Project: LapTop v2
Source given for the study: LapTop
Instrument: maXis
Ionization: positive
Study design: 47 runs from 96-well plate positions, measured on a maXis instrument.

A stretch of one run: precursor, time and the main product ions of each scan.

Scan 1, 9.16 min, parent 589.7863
strong (>30%): 587.5880 587.5386 587.4327 587.4217 587.4016 586.9294 586.4076 558.3970 549.4392 526.9463 522.3278 521.4192 519.3597 381.2940 366.1294 363.2130 362.9251 342.0169 336.6943 330.2415 327.0152 317.0628 315.0830 304.1956 303.1891 302.9849 278.1641 275.1543 251.1165 241.9432 226.1683 206.1297 177.0938 96.9100

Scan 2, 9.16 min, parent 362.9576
strong (>30%): 361.3811 361.2265 353.1012 312.1144 301.8022 297.2525 261.1404 256.2820 252.1065 248.1502 226.9487 159.9658 158.9613 123.0724
medium (5-30%): 361.3282 361.2715 360.3574 360.2743 348.2157 307.2259 301.1842 289.1758 282.2217 236.2762 211.1042 203.8293 193.0870 173.9587 152.0482 129.9904 105.0331

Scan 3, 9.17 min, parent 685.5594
strong (>30%): 402.2311 401.2292
medium (5-30%): 666.7928 403.2428 158.9648 133.1036
weak (<5%): 682.5377 431.2837 401.2991

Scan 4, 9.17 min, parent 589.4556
strong (>30%): 587.6218 587.5350 587.4613 587.4198 570.7669 567.0247 558.9094 554.8643 553.3944 527.2568 525.3499 518.3769 518.3452 464.7969 458.2906 401.9562 389.3467 382.1021 349.2964 333.1606 317.9316 317.0876 305.2042 287.1741 265.9764 251.1224 228.9431 226.9495 166.1051 91.9671

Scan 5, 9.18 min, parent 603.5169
strong (>30%): 347.2203
medium (5-30%): 601.9580 601.4669 600.5044 600.4508 571.3846 503.3965 500.3405 362.9062 348.2229 345.2039 333.0263 320.1856 319.2442 319.1858 317.2081 303.1995 301.1715 294.9941 291.1948 291.1507 279.1534 265.9670 261.1801 259.1583 226.9530 197.9725 194.1080 188.8688 158.9610 157.1040 151.1252 128.9563 124.0428 119.0815
weak (<5%): 129.9881

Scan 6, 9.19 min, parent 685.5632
strong (>30%): 401.2293
medium (5-30%): 403.2365 402.2328

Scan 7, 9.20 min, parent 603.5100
strong (>30%): 348.2242 347.2179
medium (5-30%): 601.4532 571.4176 533.3837 466.1396 454.8571 414.2725 389.2406 349.2331 348.3343 347.7370 346.2628 345.2538 319.2192 319.1847 317.2220 317.1738 313.2008 302.1753 292.1150 291.1505 274.1852 267.0248 266.9598 265.9652 264.1406 261.1097 260.1772 247.8150 235.9156 230.9331 228.9610 226.9512 168.0766 158.9674

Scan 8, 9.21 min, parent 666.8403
strong (>30%): 665.0108 664.9697 664.4708 664.2059 663.4971 631.6512 595.4596 524.8347 518.3132 413.2613 412.2593 411.2440 385.2260 362.9159 361.2411 337.1176 317.9131 283.2579 265.9583 228.9219 226.9501 158.9653
medium (5-30%): 664.7954 663.9958 437.2773 366.0951 325.2303 294.9769 229.0362

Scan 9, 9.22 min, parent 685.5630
strong (>30%): 401.2307
medium (5-30%): 683.4960 682.9396 667.4841 667.2021 621.4671 431.2658 427.2501 404.2316 402.2333 377.2289 345.2089 328.1991 239.0259 121.1190
weak (<5%): 683.5430 681.5101 678.4829 669.1657 667.7775 666.7933 652.9584 494.7292 403.2878 403.2410 371.2066 311.0086 304.9713 293.7622 293.2069 272.1212 250.1589 226.9428 179.0627 163.1174 160.9708

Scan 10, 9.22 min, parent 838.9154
strong (>30%): 702.8480 430.9154 362.9288 265.9713 226.9532 158.9613
medium (5-30%): 837.0750 836.5631 836.0887 835.6376 835.5947 835.5505 835.0717 829.1690 821.2117 807.0610 806.5808 802.6099 773.5544 754.7877 634.8737 589.4884 582.3741 567.9006 566.8871 513.1649 498.8981 475.3594 431.9088 430.7812 418.9197 401.9404 311.0928 302.2133 261.2399 177.0911

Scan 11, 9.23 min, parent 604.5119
strong (>30%): 347.2155 319.1897
medium (5-30%): 602.6265 602.4548 602.4005 601.9343 601.8350 601.4415 584.7471 574.4447 572.4257 481.3527 465.3712 369.8714 366.1406 365.1244 364.9468 363.1977 348.2229 346.2405 323.2108 321.2023 320.2021 302.1683 293.2273 290.9639 282.2716 266.9654 265.9629 263.1202 257.2409 239.0628 226.9488 158.9588 135.0792 129.9893

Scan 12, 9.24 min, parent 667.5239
strong (>30%): 665.4521 664.9514 664.5126 650.9421 649.1169 642.7691 630.9661 628.7901 619.0942 590.4007 530.8235 498.8879 430.9062 411.2420 397.3006 386.2525 385.2409 362.9259 295.1849 292.9547 240.1306 226.9495 158.9568 127.9937
medium (5-30%): 388.2482 382.8404 379.3738 357.1704 325.2126 311.2869 296.1115 235.0914 133.0277

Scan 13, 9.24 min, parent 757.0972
strong (>30%): 755.5301 754.5911 753.5690 728.0150 727.5073 226.9567
medium (5-30%): 755.1914 754.8909 754.5105 753.9971 739.4810 735.8138 728.5252 719.9604 709.4504 691.0438 690.9758 687.7961 629.4036 621.4733 576.9252 500.3352 489.0526 475.2550 445.2695 433.2070 431.2804 420.8956 389.3343 368.9806 366.1441 362.9321 265.9592 245.1423 133.9789 130.9874

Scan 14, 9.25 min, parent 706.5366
strong (>30%): 704.5615 704.4993 704.1683 704.0089 703.5147 702.5116 430.9104 365.1367 362.9275 265.9592 226.9525 158.9654 129.9857
medium (5-30%): 704.8040 703.6450 690.4636 678.8087 663.4572 643.4736 614.0233 599.5049 537.7550 507.8089 483.3918 445.3643 437.1781 436.2794 379.2421 347.2043 319.2295 227.2423 193.0840 191.1134 120.9855 101.0564

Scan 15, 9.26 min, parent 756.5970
strong (>30%): 756.5930 754.5582 753.8209 753.5262 686.4926 226.9505 197.9748
medium (5-30%): 754.7806 754.3655 753.5723 753.1480 752.5718 743.4545 736.5898 728.0156 727.5217 721.9564 721.7160 699.4006 689.5013 687.5012 681.0478 572.8289 556.0015 472.3047 424.2225 362.9243 334.9770 320.0326 313.7141 301.2109 278.1103 267.1644 265.9662 116.9920 115.1175

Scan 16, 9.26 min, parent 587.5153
strong (>30%): 261.1448
medium (5-30%): 585.9342 585.5444 584.4674 552.3782 542.4821 523.9728 499.3787 389.3221 385.2639 371.2391 329.2353 316.1844 303.2098 301.1637 275.1653 275.1558 262.1544 261.1782 249.9382 249.1811 247.0949 212.1393 182.9684 181.9397 121.0968

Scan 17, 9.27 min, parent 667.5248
strong (>30%): 665.4728 385.2387 283.2541 226.9516 158.9642
medium (5-30%): 665.5744 664.5166 664.4422 664.3530 663.9542 646.3882 630.9303 628.4353 624.5430 611.3596 595.4357 544.9907 540.3813 522.3445 513.3890 411.3020 401.2975 387.2453 383.2310 362.9191 311.2937 258.2268 239.1650 129.9855

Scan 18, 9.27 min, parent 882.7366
strong (>30%): 880.2812 879.6580 879.5957 862.2089 860.5515 854.1408 777.3405 775.4897 744.8432 728.0014 669.4626 647.5616 613.4164 545.4410 529.3644 519.7844 516.3189 499.3876 439.8831 430.9207 415.2111 362.9263 350.0130 328.1948 303.1963 299.1678 277.0038 265.9606 255.9344 226.9408 217.0740 181.9477 158.9646 135.0026 133.0390 129.9847

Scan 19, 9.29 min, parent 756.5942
strong (>30%): 754.5164 753.5983 753.5189 753.5029 752.9745 752.5381 742.5125 735.8679 732.1613 723.8449 721.4554 718.7126 711.3732 706.1494 704.1427 693.5764 651.1401 644.1161 543.3772 469.2888 469.2469 430.9142 430.2652 417.3295 365.1270 335.1180 265.9614 226.9524 158.9988 129.9857
medium (5-30%): 754.9839 753.4130 728.0186 723.4972 273.1751 268.9680

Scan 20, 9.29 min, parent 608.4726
strong (>30%): 606.4927 606.4584 606.4167 604.9462 590.0724 589.7444 589.7342 589.4227 589.4134 589.3891 589.3810 587.5969 559.4399 543.5116 509.2799 375.1908 365.1454 362.9284 359.1801 355.2526 347.2141 337.1136 328.2242 327.1874 314.1550 309.1351 288.8239 267.1661 265.9551 226.9494 225.8482 198.1150 197.9738 157.0639 151.1495 129.9893

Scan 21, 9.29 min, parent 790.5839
strong (>30%): 788.5739 757.5309 757.0300 756.5242 430.9134 226.9512
medium (5-30%): 789.0526 788.1805 787.5700 787.0338 773.2720 769.4115 759.5250 759.0217 758.0366 755.5282 754.5141 745.8541 712.4781 658.5391 638.4359 566.9123 516.0381 482.3170 475.2910 474.9474 428.3000 362.9191 352.9046 313.1759 313.1372 266.9628 265.9673 219.1978 158.9738 90.9837

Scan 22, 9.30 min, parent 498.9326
strong (>30%): 226.9517 158.9633
medium (5-30%): 497.4084 455.3021 430.3147 387.2889 364.0886 362.9177 343.1464 337.1063 325.1475 316.8889 290.1502 266.9661 247.9870 233.0865 232.9104 228.9548 227.9539 199.1099 198.9640 98.9229 64.0776 46.9044
weak (<5%): 373.8285 320.1611

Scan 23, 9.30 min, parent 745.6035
strong (>30%): 744.0412 743.5478 265.9662 226.9514
medium (5-30%): 743.6481 743.1797 743.0304 742.6118 742.5192 742.0014 741.8678 741.5797 741.5242 722.4866 721.1724 719.0320 716.6030 660.4541 658.4574 609.4445 558.4950 538.9178 537.8981 469.9253 401.9374 393.1892 339.0405 317.1793 270.9840 207.2158 197.9863 173.1517 158.9637 157.1113 132.9979 129.9869

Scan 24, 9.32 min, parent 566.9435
strong (>30%): 226.9513 158.9644
medium (5-30%): 565.2779 564.5579 564.4391 564.4089 535.8661 509.8300 498.3934 461.1252 459.4016 459.3249 430.9254 378.0620 369.2137 363.9310 362.9226 349.2439 311.1837 310.3004 294.9340 293.1693 293.1046 283.1657 263.1523 254.2768 241.1826 228.9608 227.9562 223.0329 216.9308 211.1011 154.9923 129.9847 99.9699 94.0690

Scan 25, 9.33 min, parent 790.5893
strong (>30%): 757.5389 757.0267 756.5255 226.9511
medium (5-30%): 788.6718 788.5726 788.5197 788.0709 787.8392 787.5637 787.2816 787.0247 764.5219 763.8602 758.5494 758.0296 757.6042 757.1077 721.5667 719.9880 719.5287 713.4453 706.8107 688.4908 522.8505 515.8820 489.3611 476.3877 430.9226 385.2016 365.2130 362.9252 316.0014 159.1193 144.9510 124.0804

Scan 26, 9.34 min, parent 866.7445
strong (>30%): 864.6097 863.6217 847.0500 834.6008 831.6506 831.1059 800.6089 777.5254 718.4734 701.4917 611.3898 556.4203 469.9341 457.2492 406.2894 403.2448 319.1553 265.1370 226.9498 221.1188 158.9623 129.9883 97.1235
medium (5-30%): 794.5911 747.5122 662.4493 483.3094 430.9068 425.1198 282.9771 266.9891 256.9987 211.0898 207.1588 198.0844 171.0024

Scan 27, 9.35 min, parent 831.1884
strong (>30%): 829.5989 829.5756 828.8710 828.5892 827.6357 827.5759 825.0460 812.2953 811.5190 806.5134 803.0778 801.6190 796.5374 788.8782 709.7003 687.5223 649.9083 641.3440 617.4485 592.5004 529.3866 515.8986 493.1648 465.2085 418.9424 359.1843 353.0825 322.2678 299.1102 226.9511 223.1341 216.9223 210.1259 158.9720 123.0415 53.9422

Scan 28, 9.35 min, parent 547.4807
strong (>30%): 263.1631
medium (5-30%): 545.4691 545.3976 545.3615 501.3921 490.0491 461.3491 443.2787 405.3011 366.1495 343.2178 341.2129 279.1508 267.1556 264.1656 238.9990 229.1032 217.1223 190.1258 166.0161 157.1269 151.1183 142.0808 129.9862 127.0511 111.0476 107.0895 105.0700 45.0212
weak (<5%): 544.3857 299.3484 244.1077

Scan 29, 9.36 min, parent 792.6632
strong (>30%): 758.0353 757.5344 757.0345 756.5283
medium (5-30%): 790.8646 790.0155 789.6110 789.5886 789.5407 788.5551 775.5494 770.2587 759.0411 758.0848 757.1564 756.8362 739.0516 729.5139 722.6659 716.3078 673.7333 511.3259 482.3106 455.2615 430.9032 411.2603 362.9109 267.2694 265.9611 257.0122 226.9525 217.0957 203.0669 139.0724 130.0043 129.9885

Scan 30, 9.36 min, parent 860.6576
strong (>30%): 857.6665 793.5988 792.5991
medium (5-30%): 858.6608 856.6489 856.6107 854.8256 841.4421 830.6181 815.5729 814.5852 795.5927 794.6097 793.7176 793.0919 762.5460 601.3945 566.8780 537.9233 518.9352 470.9619 413.9501 410.0429 393.9955 386.9716 379.9217 379.2101 362.9424 329.2602 265.9673 261.1058 251.1231 226.9584 214.1669 207.2252 184.1009

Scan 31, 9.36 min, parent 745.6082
strong (>30%): 744.0531 743.5462 742.5255 709.3815 337.1024 265.9638 226.9526
medium (5-30%): 742.0048 741.8491 741.6125 741.5273 738.6462 730.6799 730.2714 724.8860 724.4727 721.8215 708.0081 540.9392 516.8943 488.2986 470.9361 469.9187 461.2979 401.9387 367.1814 362.9162 270.9861 231.1968 226.9861 217.0957 215.1575 214.1614 185.1385 173.1541 83.9244

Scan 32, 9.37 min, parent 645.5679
strong (>30%): 361.2371
medium (5-30%): 643.7856 642.7214 642.5399 642.1174 615.4507 578.4763 575.5052 517.3464 461.3790 443.0359 442.4417 437.2869 363.1761 362.2432 361.1629 348.2204 346.2416 334.9642 331.2044 326.1680 318.1978 304.9843 303.1899 287.1951 275.1286 261.9419 255.2395 243.9275 236.9835 233.0749 179.0447 172.0394 158.9640 145.8098 129.9871

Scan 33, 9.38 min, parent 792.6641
strong (>30%): 757.5304 757.0330 756.5272
medium (5-30%): 790.5375 790.0418 789.6307 788.8852 788.8350 772.9534 759.5199 758.0260 756.6341 741.0090 736.7226 721.3827 668.4506 647.4076 634.4143 629.0912 612.9022 511.3090 505.2839 487.3274 482.3062 377.3211 355.2519 300.1985 265.9651 230.9234 226.9521 202.9874 162.0199 158.9648 132.9868 129.9929 124.0386

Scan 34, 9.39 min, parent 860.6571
strong (>30%): 857.6654 793.5966 792.5920
medium (5-30%): 858.6727 831.6005 828.5812 815.5789 795.6115 794.5979 793.0629 792.7103 791.7289 784.5125 774.6031 762.9406 756.5496 689.5151 648.4908 619.3733 603.3895 598.5042 573.3627 447.9124 401.9550 316.6952 299.1623 265.9590 235.1348 226.9828 226.9540 217.0304 185.0399 158.9652 141.0585 129.9872 118.9732

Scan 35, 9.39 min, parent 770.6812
strong (>30%): 362.9275 262.2536 226.9515
medium (5-30%): 769.0662 768.5339 767.6262 767.5646 766.8840 753.6033 752.6010 741.5287 685.7294 678.1944 618.4927 617.4546 591.5414 590.5553 575.5475 573.5430 572.5468 566.8908 560.5435 558.8538 498.9041 485.2962 430.9192 407.3691 399.1550 365.1361 359.2302 294.9290 280.2641 265.9624 263.2492 205.2004 158.9607

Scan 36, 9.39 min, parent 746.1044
strong (>30%): 744.5479 743.5450 742.1624 419.2504 337.1027 226.9549
medium (5-30%): 744.0388 743.6407 742.5289 728.4822 710.4752 709.3890 700.6769 581.4016 578.3943 473.9265 469.9184 445.2665 430.9102 417.3226 364.3211 348.2682 347.2114 343.9878 338.1039 335.2296 335.0403 333.9529 289.2357 272.2021 265.9625 234.1966 185.1328 158.9641 115.1372 115.1138

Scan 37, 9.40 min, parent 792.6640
strong (>30%): 757.5331 757.0283 756.5273
medium (5-30%): 790.5914 790.2125 789.5659 789.2178 775.4962 770.5258 762.5286 761.1431 759.0202 758.5325 758.0244 756.0045 749.1702 725.4933 723.5236 708.6083 630.5697 492.2914 461.2489 449.2587 415.2844 381.2972 377.3169 376.3202 369.2326 335.0392 249.1626 231.0534 226.9491 205.0801 172.9763 158.9609 70.0760

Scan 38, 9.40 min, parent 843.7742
strong (>30%): 434.3472 433.3450
medium (5-30%): 841.6435 840.6590 839.6564 818.2332 765.1973 757.5034 757.0338 756.5311 627.8778 584.4217 504.0606 473.2066 451.3518 430.8892 416.2535 412.2507 362.9283 352.8953 348.2299 337.0988 321.1901 304.9814 265.9617 263.1619 260.1608 255.9219 251.8599 226.9514 191.0629 181.9426 162.0979 158.9650 120.9810 107.9653

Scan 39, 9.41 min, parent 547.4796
strong (>30%): 263.1617
medium (5-30%): 545.4324 545.3506 544.4854 544.3694 489.3692 473.3018 391.2003 352.2417 343.1758 333.2435 315.1955 298.3417 264.1606 261.1014 256.0110 227.1319 225.2269 217.1143 184.8915 183.8600 116.9814 69.9812
weak (<5%): 486.3518 407.1390

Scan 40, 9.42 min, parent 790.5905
strong (>30%): 757.5258 757.0295 756.5257
medium (5-30%): 788.8753 788.8300 788.5641 788.2042 788.0786 787.5737 786.6016 778.9724 774.4667 772.0231 771.0007 764.1966 759.0386 758.5444 758.0276 756.3723 755.9435 744.8333 738.7512 706.8363 637.7827 520.0435 505.3040 498.8961 430.9110 401.9356 381.2934 362.9230 265.9583 243.9404 226.9533 195.1036 158.9624
